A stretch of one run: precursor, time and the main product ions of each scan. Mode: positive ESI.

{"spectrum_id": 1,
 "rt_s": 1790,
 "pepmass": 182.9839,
 "msms": [[51.025, 189], [51.946, 64], [55.937, 379], [56.944, 778], [67.936, 218], [68.945, 220], [72.939, 151], [77.040, 290], [80.973, 60], [83.933, 121], [96.935, 87], [97.971, 1000], [98.986, 483], [112.932, 141], [115.057, 781], [141.930, 210], [168.058, 172], [168.072, 143]]}

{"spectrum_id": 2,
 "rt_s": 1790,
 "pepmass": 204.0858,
 "msms": [[56.946, 79], [72.939, 89], [86.098, 32], [91.053, 183], [105.068, 36], [146.101, 315], [174.092, 275], [188.109, 1000]]}

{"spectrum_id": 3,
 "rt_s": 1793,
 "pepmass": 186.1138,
 "msms": [[55.936, 379], [56.945, 273], [57.072, 109], [71.950, 41], [84.082, 44], [84.962, 1000], [94.066, 47], [98.962, 192], [140.070, 172], [167.073, 187], [186.114, 527]]}

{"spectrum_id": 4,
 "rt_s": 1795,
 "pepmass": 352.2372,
 "msms": [[82.990, 102], [133.091, 97], [178.990, 38], [282.154, 353], [282.171, 94], [352.234, 1000]]}

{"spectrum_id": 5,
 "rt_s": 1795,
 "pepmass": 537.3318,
 "msms": [[147.066, 329], [148.070, 264], [221.085, 217], [248.986, 171], [265.014, 147], [266.022, 303], [281.051, 1000], [282.055, 965], [326.961, 213], [327.951, 148], [327.970, 251], [342.019, 141], [415.030, 175], [416.040, 455], [504.103, 456], [504.124, 142], [520.135, 286], [537.334, 914]]}

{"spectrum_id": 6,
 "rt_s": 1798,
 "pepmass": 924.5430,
 "msms": [[89.060, 10], [175.098, 27], [327.169, 55], [371.200, 39], [431.242, 42], [547.312, 36], [767.404, 56], [785.460, 35], [871.498, 15], [889.443, 23], [889.484, 219], [889.519, 166], [924.548, 1000]]}

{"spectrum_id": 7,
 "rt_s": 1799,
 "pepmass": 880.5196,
 "msms": [[89.060, 14], [105.074, 12], [131.084, 11], [133.085, 25], [177.115, 24], [221.137, 40], [249.126, 30], [327.173, 31], [405.223, 55], [441.273, 14], [443.253, 11], [475.256, 26], [503.284, 27], [635.351, 13], [713.420, 14], [741.422, 134], [845.483, 344], [880.514, 1000]]}

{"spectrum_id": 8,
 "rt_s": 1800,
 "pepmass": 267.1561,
 "msms": [[55.938, 50], [56.968, 202], [77.040, 353], [98.985, 1000], [105.034, 206], [109.046, 280], [149.052, 82], [156.893, 503], [184.891, 91], [267.153, 329]]}

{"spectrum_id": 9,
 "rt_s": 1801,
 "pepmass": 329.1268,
 "msms": [[80.977, 141], [98.984, 1000], [108.995, 58], [152.987, 79], [174.994, 73], [176.988, 195], [227.054, 55]]}

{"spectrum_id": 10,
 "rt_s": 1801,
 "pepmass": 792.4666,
 "msms": [[105.072, 15], [133.088, 51], [327.183, 186], [405.221, 420], [519.276, 33], [653.353, 58], [653.372, 212], [757.380, 63], [757.431, 814], [757.481, 125], [792.456, 1000]]}

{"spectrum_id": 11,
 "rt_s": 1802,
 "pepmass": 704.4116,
 "msms": [[89.060, 25], [405.216, 216], [405.237, 162], [565.293, 191], [565.336, 191], [669.349, 173], [669.372, 1000]]}

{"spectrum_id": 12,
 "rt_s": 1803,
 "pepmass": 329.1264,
 "msms": [[56.968, 12], [62.965, 13], [80.975, 167], [98.984, 1000], [100.986, 19], [152.988, 100], [170.052, 28], [170.997, 14], [174.989, 178], [176.998, 72], [204.113, 31], [227.055, 24], [227.063, 76], [252.998, 34]]}

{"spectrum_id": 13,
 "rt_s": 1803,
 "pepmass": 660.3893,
 "msms": [[89.062, 69], [177.104, 39], [405.204, 176], [405.228, 366], [417.206, 59], [417.237, 89], [521.283, 589], [521.303, 133], [625.333, 586], [625.364, 1000], [660.394, 75]]}

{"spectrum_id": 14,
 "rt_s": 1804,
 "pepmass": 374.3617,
 "msms": [[73.049, 54], [74.050, 32], [132.100, 64], [150.114, 64], [250.978, 22], [253.964, 59], [259.820, 30], [267.998, 38], [268.021, 55], [268.995, 120], [269.995, 129], [284.043, 47], [298.324, 24], [330.319, 25], [330.354, 25], [358.056, 61], [358.069, 44], [374.364, 1000]]}

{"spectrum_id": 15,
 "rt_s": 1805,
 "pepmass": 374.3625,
 "msms": [[73.046, 71], [75.048, 47], [132.105, 79], [150.116, 62], [158.063, 11], [181.959, 12], [201.044, 25], [252.956, 14], [253.972, 187], [267.994, 117], [268.991, 44], [269.983, 29], [270.004, 135], [286.995, 61], [312.334, 48], [357.073, 34], [358.061, 193], [374.364, 1000]]}

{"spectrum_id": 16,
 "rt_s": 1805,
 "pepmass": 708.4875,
 "msms": [[73.070, 34], [147.106, 73], [149.081, 170], [221.142, 89], [691.440, 210], [691.486, 516], [708.497, 1000]]}

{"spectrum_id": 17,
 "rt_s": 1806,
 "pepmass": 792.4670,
 "msms": [[89.055, 40], [133.095, 99], [653.376, 656], [757.406, 1000], [757.453, 941], [792.458, 602]]}

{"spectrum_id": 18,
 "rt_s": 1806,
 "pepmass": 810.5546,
 "msms": [[73.068, 52], [147.097, 49], [147.109, 49], [165.094, 104], [291.228, 138], [295.177, 70], [793.532, 1000], [810.545, 115]]}

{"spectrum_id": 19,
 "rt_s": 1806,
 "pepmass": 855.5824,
 "msms": [[147.104, 56], [271.157, 38], [292.234, 119], [728.398, 314], [838.508, 471], [838.567, 1000], [838.604, 135], [855.585, 741]]}

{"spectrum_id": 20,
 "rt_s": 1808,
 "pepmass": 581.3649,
 "msms": [[579.497, 25], [581.359, 1000]]}

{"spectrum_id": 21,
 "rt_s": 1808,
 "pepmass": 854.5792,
 "msms": [[73.071, 14], [89.062, 5], [131.072, 25], [147.098, 105], [147.109, 41], [203.127, 61], [271.145, 52], [291.233, 47], [295.186, 19], [366.095, 43], [367.220, 53], [367.247, 21], [837.517, 100], [837.560, 405], [837.592, 64], [854.583, 1000]]}

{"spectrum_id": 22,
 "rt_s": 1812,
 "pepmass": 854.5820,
 "msms": [[101.060, 34], [147.101, 254], [203.137, 95], [221.148, 133], [227.139, 50], [295.178, 127], [335.252, 61], [367.211, 43], [367.247, 107], [453.319, 47], [453.340, 47], [525.381, 234], [745.518, 189], [837.498, 129], [837.540, 500], [837.575, 650], [837.616, 97], [854.588, 1000]]}

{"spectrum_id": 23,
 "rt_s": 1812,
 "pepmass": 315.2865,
 "msms": [[57.070, 224], [84.961, 91], [156.891, 248], [160.105, 1000], [175.127, 131]]}

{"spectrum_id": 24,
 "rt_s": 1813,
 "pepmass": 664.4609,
 "msms": [[57.037, 32], [101.058, 28], [131.075, 94], [147.099, 155], [149.082, 104], [203.135, 117], [221.133, 204], [227.127, 207], [291.230, 281], [409.305, 222], [481.341, 362], [647.418, 1000], [647.451, 923], [664.458, 638]]}

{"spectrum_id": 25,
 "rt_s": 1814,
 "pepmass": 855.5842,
 "msms": [[73.064, 33], [101.063, 51], [148.104, 24], [149.071, 62], [165.092, 33], [177.089, 68], [203.128, 55], [271.142, 131], [271.159, 119], [335.253, 47], [367.234, 25], [368.246, 147], [526.393, 147], [837.590, 148], [838.507, 185], [838.534, 670], [838.566, 1000], [838.625, 111]]}

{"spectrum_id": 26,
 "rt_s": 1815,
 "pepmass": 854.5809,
 "msms": [[131.075, 30], [147.098, 23], [147.104, 57], [149.082, 47], [185.112, 28], [203.129, 24], [271.146, 81], [291.234, 72], [295.176, 58], [367.229, 80], [367.251, 32], [397.284, 100], [435.285, 34], [453.306, 26], [525.365, 39], [772.624, 23], [837.559, 1000], [837.637, 36]]}

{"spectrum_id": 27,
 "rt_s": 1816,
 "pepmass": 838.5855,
 "msms": [[147.095, 65], [149.076, 42], [283.150, 120], [793.538, 65], [793.558, 262], [821.540, 296], [838.591, 1000]]}

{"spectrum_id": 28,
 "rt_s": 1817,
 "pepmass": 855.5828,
 "msms": [[101.061, 74], [131.064, 63], [147.098, 234], [148.097, 62], [203.127, 94], [223.120, 82], [271.142, 93], [291.228, 75], [327.202, 80], [328.194, 160], [367.224, 292], [368.236, 119], [453.317, 164], [526.374, 101], [838.532, 583], [838.568, 1000], [838.603, 113], [855.592, 617]]}

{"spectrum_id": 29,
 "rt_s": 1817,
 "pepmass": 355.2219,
 "msms": [[55.056, 89], [73.047, 485], [91.055, 142], [152.064, 515], [165.070, 595], [166.074, 38], [166.084, 38], [178.968, 160], [182.064, 161], [200.848, 169], [206.998, 43], [222.945, 312], [250.967, 497], [254.862, 286], [255.133, 95], [258.871, 48], [266.998, 1000], [268.970, 49]]}

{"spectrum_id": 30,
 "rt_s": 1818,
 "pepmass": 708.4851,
 "msms": [[75.046, 81], [101.055, 47], [121.064, 85], [131.070, 53], [149.080, 275], [165.094, 160], [209.111, 67], [221.134, 127], [221.142, 35], [291.224, 212], [327.182, 154], [335.251, 57], [525.378, 249], [691.416, 204], [691.433, 122], [691.465, 1000]]}

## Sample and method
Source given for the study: vinegar
Acquired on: Agilent 5977B,  TripleTOF5600
Material: commercial vinegar
Title: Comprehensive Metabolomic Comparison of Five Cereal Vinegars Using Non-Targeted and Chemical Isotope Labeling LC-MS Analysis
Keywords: GC-MS, LC-MS
